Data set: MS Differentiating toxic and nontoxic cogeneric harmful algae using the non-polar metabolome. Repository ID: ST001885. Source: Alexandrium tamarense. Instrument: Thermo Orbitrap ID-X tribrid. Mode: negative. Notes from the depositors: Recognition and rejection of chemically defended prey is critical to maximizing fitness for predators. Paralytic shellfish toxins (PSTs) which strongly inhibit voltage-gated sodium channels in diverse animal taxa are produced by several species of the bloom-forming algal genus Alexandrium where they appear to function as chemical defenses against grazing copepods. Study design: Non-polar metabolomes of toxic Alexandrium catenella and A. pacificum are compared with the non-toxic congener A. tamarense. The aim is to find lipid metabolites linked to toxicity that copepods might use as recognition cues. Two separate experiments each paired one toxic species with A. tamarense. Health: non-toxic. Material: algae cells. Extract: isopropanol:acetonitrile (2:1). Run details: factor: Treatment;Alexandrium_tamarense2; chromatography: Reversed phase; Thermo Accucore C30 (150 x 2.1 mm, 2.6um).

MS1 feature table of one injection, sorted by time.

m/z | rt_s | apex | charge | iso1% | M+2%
856.712 | 410 | 1.2e5 | - | - | -
1094.722 | 410 | 1.1e5 | - | - | -
405.071 | 410 | 1.1e5 | - | - | -
775.755 | 411 | 2.4e5 | 1 | 60 | -
689.681 | 411 | 2.1e5 | 1 | 56 | -
711.559 | 411 | 2.0e5 | 1 | 48 | -
957.683 | 411 | 1.8e5 | 1 | 57 | -
701.549 | 411 | 1.5e5 | 1 | 39 | -
607.603 | 411 | 1.5e5 | 1 | 40 | -
763.719 | 411 | 1.4e5 | 1 | 53 | -
900.707 | 411 | 1.2e5 | 1 | 64 | -
293.176 | 411 | 3.6e5 | 1 | 30 | -
845.797 | 411 | 2.2e5 | 1 | 62 | -
805.656 | 411 | 2.2e5 | 1 | 48 | -
509.495 | 411 | 1.6e5 | 1 | 44 | -
1349.825 | 411 | 1.6e5 | 1 | 74 | -
998.743 | 411 | 1.3e5 | 1 | 52 | -
817.766 | 411 | 1.2e5 | - | - | -
779.641 | 411 | 1.2e5 | - | - | -
1053.762 | 412 | 7.2e5 | 1 | 71 | 26
1171.733 | 412 | 5.5e5 | 1 | 70 | 34
747.724 | 412 | 5.5e5 | 1 | 59 | 20
1183.768 | 412 | 5.5e5 | 1 | 96 | 33
607.578 | 412 | 3.3e5 | 1 | 51 | -
1196.842 | 412 | 2.6e5 | 1 | 56 | -
1617.404 | 412 | 2.3e5 | 1 | 126 | -
1177.794 | 412 | 2.2e5 | 1 | 86 | -
789.771 | 412 | 2.0e5 | 1 | 68 | -
765.620 | 412 | 1.9e5 | 1 | 69 | -
761.739 | 412 | 1.6e5 | 1 | 66 | -
1027.725 | 412 | 4.1e5 | 1 | 60 | -
1335.879 | 412 | 3.1e5 | 1 | 69 | 35
1107.746 | 412 | 1.1e5 | 1 | 62 | -
879.709 | 413 | 7.1e5 | 1 | 68 | 17
1222.857 | 413 | 4.7e5 | 1 | 83 | 33
926.723 | 413 | 2.5e5 | 1 | 76 | -
917.651 | 413 | 1.3e5 | - | - | -
1106.789 | 413 | 1.4e5 | 1 | 68 | -
805.693 | 414 | 2.9e5 | 1 | 53 | -
1071.701 | 414 | 1.8e5 | 1 | 60 | -
1132.769 | 414 | 1.3e5 | 1 | 63 | -
779.599 | 414 | 1.1e5 | 1 | 48 | -
905.725 | 415 | 5.4e5 | 1 | 81 | 21
1077.762 | 415 | 3.7e5 | 1 | 71 | -
731.729 | 415 | 1.5e5 | 1 | 64 | -
1359.879 | 415 | 1.4e5 | 1 | 57 | 42
1210.858 | 415 | 2.9e5 | 1 | 107 | 32
231.932 | 415 | 2.5e5 | - | - | -
1029.729 | 415 | 2.4e5 | 1 | 64 | -
915.730 | 415 | 1.3e5 | 1 | 61 | -
1205.825 | 416 | 2.8e5 | 1 | 87 | -
1417.933 | 416 | 1.6e5 | 1 | 90 | 45
1052.790 | 416 | 1.5e5 | 1 | 71 | -
1031.744 | 416 | 3.4e5 | 1 | 54 | 16
859.751 | 416 | 2.3e5 | 1 | 50 | -
1073.836 | 416 | 1.7e5 | 1 | 66 | -
158.975 | 417 | 6.7e5 | - | - | -
894.370 | 417 | 6.5e5 | 1 | 53 | -
1236.873 | 417 | 5.0e5 | 1 | 82 | 34
869.559 | 417 | 2.3e5 | 1 | 69 | -
1222.909 | 417 | 2.0e5 | 1 | 80 | 32
1409.894 | 417 | 1.9e5 | 1 | 82 | 44
885.767 | 417 | 1.8e5 | 1 | 66 | -
959.699 | 417 | 1.5e5 | 1 | 76 | -
1055.810 | 417 | 1.3e5 | 1 | 48 | -
953.710 | 418 | 1.9e5 | 1 | 45 | -
1159.768 | 418 | 1.2e5 | 1 | 70 | -
1080.822 | 418 | 1.7e5 | - | - | -
985.714 | 418 | 1.6e5 | 1 | 78 | -
248.961 | 418 | 1.2e5 | - | - | -
952.708 | 419 | 1.7e5 | - | - | -
956.742 | 419 | 1.4e5 | - | - | -
1262.940 | 420 | 1.5e5 | 1 | 98 | 54
752.641 | 420 | 1.3e5 | - | - | -
1003.746 | 420 | 1.2e5 | 1 | 67 | -
1061.755 | 420 | 1.2e5 | 1 | 69 | -
889.714 | 420 | 2.1e5 | 1 | 49 | -
829.693 | 420 | 1.5e5 | 1 | 50 | -
1036.783 | 420 | 1.5e5 | 1 | 66 | -
1309.863 | 420 | 1.3e5 | 1 | 83 | -
1040.791 | 421 | 7.2e5 | 1 | 69 | 25
1537.900 | 421 | 5.1e5 | 1 | 95 | 43
944.736 | 421 | 4.5e5 | 1 | 75 | 26
1014.775 | 421 | 1.7e5 | 1 | 58 | -
1315.865 | 421 | 1.4e5 | 1 | 82 | -
1765.441 | 421 | 1.3e5 | 1 | 114 | -
1377.857 | 421 | 1.7e5 | 1 | 80 | 55
1121.750 | 422 | 5.1e5 | 1 | 49 | 20
1094.838 | 422 | 2.7e5 | - | - | -
919.668 | 422 | 1.3e5 | - | - | -
748.403 | 422 | 1.9e5 | 1 | 48 | -
1185.784 | 423 | 4.2e5 | 1 | 78 | 36
945.683 | 423 | 3.3e5 | 1 | 73 | 24
1147.765 | 423 | 1.5e5 | 1 | 80 | -
1379.896 | 423 | 2.3e5 | 1 | 112 | 34
831.709 | 423 | 1.7e5 | 1 | 67 | -
924.730 | 423 | 1.5e5 | 1 | 56 | -
1028.791 | 424 | 4.4e5 | 1 | 65 | 26
1105.793 | 424 | 1.8e5 | 1 | 79 | -
1131.776 | 424 | 1.7e5 | 1 | 68 | -
1085.752 | 424 | 1.2e5 | - | - | -
1840.462 | 425 | 1.5e5 | 1 | 120 | -
1111.768 | 425 | 3.5e5 | 1 | 60 | 31
1231.840 | 425 | 2.1e5 | 1 | 66 | 32
1099.733 | 425 | 1.5e5 | 1 | 63 | -
1057.759 | 426 | 1.6e5 | 1 | 72 | -
1085.819 | 426 | 1.4e5 | 1 | 65 | -
958.751 | 426 | 2.6e5 | 1 | 57 | 27
789.771 | 426 | 2.2e5 | 1 | 55 | -
1137.784 | 426 | 1.4e5 | 1 | 75 | -
1034.789 | 427 | 3.3e5 | 1 | 76 | 33
713.574 | 427 | 5.6e5 | 1 | 46 | -
712.578 | 427 | 1.4e5 | - | - | -
759.760 | 428 | 3.6e5 | 1 | 59 | 16
609.594 | 428 | 3.4e5 | 1 | 37 | -
926.746 | 428 | 2.5e5 | 1 | 71 | 17
881.724 | 428 | 1.9e5 | 1 | 68 | -
959.771 | 428 | 1.6e5 | 1 | 56 | -
957.725 | 428 | 1.7e5 | 1 | 52 | -
944.736 | 429 | 1.9e5 | 1 | 82 | 28
887.783 | 429 | 1.8e5 | 1 | 63 | -
1060.768 | 430 | 6.8e5 | 1 | 62 | 22
1148.810 | 430 | 1.7e5 | 1 | 59 | -
1162.826 | 430 | 1.5e5 | 1 | 68 | -
1037.780 | 430 | 1.3e5 | 1 | 59 | -
913.798 | 430 | 1.3e5 | 1 | 73 | -
1565.932 | 431 | 3.8e5 | 1 | 98 | 62
982.744 | 431 | 1.5e5 | - | - | -
1557.976 | 431 | 1.1e5 | 1 | 124 | 76
981.741 | 431 | 1.5e5 | - | - | -
1343.896 | 432 | 2.4e5 | 1 | 87 | 34
1457.943 | 433 | 1.7e5 | 1 | 107 | 42
1108.853 | 433 | 2.5e5 | 1 | 68 | 32
922.402 | 434 | 4.3e5 | 1 | 48 | -
158.975 | 434 | 3.8e5 | - | - | -
958.751 | 434 | 1.4e5 | 1 | 72 | -
1465.900 | 435 | 1.9e5 | 1 | 93 | 49
928.762 | 435 | 1.8e5 | 1 | 50 | -
1387.944 | 436 | 1.3e5 | - | - | -
1357.912 | 436 | 1.2e5 | 1 | 75 | -
1624.151 | 437 | 2.7e5 | 1 | 107 | 56
1056.822 | 437 | 1.7e5 | 1 | 91 | -
780.673 | 437 | 1.5e5 | 1 | 57 | -
1082.838 | 437 | 3.4e5 | 1 | 65 | 29
1113.783 | 438 | 3.8e5 | 1 | 84 | 29
978.777 | 438 | 1.6e5 | 1 | 63 | 24
1139.799 | 439 | 1.5e5 | 1 | 84 | -
1451.915 | 440 | 1.7e5 | 1 | 76 | 41
776.434 | 440 | 1.4e5 | 1 | 39 | -
1096.854 | 442 | 2.2e5 | 1 | 84 | 23
878.746 | 442 | 1.9e5 | 1 | 45 | -
248.961 | 443 | 2.7e5 | - | - | -
1359.928 | 443 | 1.4e5 | 1 | 94 | 46
859.667 | 443 | 1.3e5 | 1 | 43 | -
1011.773 | 444 | 1.9e5 | 1 | 63 | 32
801.807 | 444 | 1.7e5 | 1 | 52 | -
1523.054 | 444 | 1.2e5 | 1 | 99 | 49
873.683 | 445 | 1.4e5 | 1 | 72 | -
1485.975 | 445 | 3.0e5 | 1 | 113 | 69
1108.854 | 447 | 1.7e5 | 1 | 85 | 32
1453.931 | 450 | 4.8e5 | 1 | 84 | 43
1588.086 | 450 | 1.2e5 | 1 | 115 | 78
1635.166 | 451 | 2.0e5 | 1 | 112 | 65
904.762 | 451 | 1.7e5 | 1 | 65 | -
880.741 | 452 | 4.2e5 | 1 | 58 | 15
1488.054 | 452 | 1.8e5 | 1 | 87 | 45
950.433 | 452 | 1.3e5 | 1 | 50 | -
158.975 | 453 | 1.2e5 | - | - | -
1514.069 | 454 | 1.4e5 | 1 | 94 | 50
248.961 | 455 | 3.5e5 | - | - | -
1477.145 | 457 | 2.4e5 | 1 | 104 | 67
180.973 | 457 | 1.4e5 | - | - | -
1503.160 | 457 | 1.4e5 | 1 | 87 | 34
906.777 | 458 | 1.9e5 | 1 | 59 | -
1435.993 | 459 | 4.9e5 | 1 | 93 | 51
1502.070 | 459 | 1.3e5 | 1 | 94 | 81
1540.085 | 460 | 1.6e5 | 1 | 85 | 51
1481.963 | 462 | 2.7e5 | 1 | 103 | 54
1616.117 | 462 | 1.4e5 | 1 | 104 | 65
1019.845 | 462 | 2.2e5 | 1 | 76 | 29
995.736 | 466 | 2.1e5 | 1 | 72 | 29
1516.085 | 468 | 5.2e5 | 1 | 96 | 51
1313.944 | 469 | 1.4e5 | 1 | 83 | 52
1519.193 | 476 | 1.3e5 | 1 | 92 | 54
1363.993 | 480 | 2.0e5 | 1 | 86 | 41
1390.008 | 481 | 1.3e5 | 1 | 92 | 49
1644.170 | 482 | 3.7e5 | 1 | 116 | 55
1544.116 | 483 | 1.2e5 | 1 | 81 | 52
384.935 | 492 | 1.2e5 | - | - | -
299.099 | 496 | 5.8e5 | 1 | 11 | -
257.052 | 496 | 2.2e5 | - | - | -
949.751 | 496 | 2.1e5 | 1 | 61 | 27
479.091 | 496 | 1.2e5 | - | - | -
345.104 | 497 | 2.7e5 | 1 | 12 | -
1333.068 | 501 | 1.2e5 | 1 | 95 | 54
1359.084 | 502 | 1.5e5 | 1 | 89 | 49
452.923 | 503 | 1.7e5 | - | - | -
174.956 | 506 | 1.2e5 | - | - | -
1373.099 | 507 | 1.3e5 | 1 | 85 | 41
316.948 | 528 | 3.7e5 | - | - | -
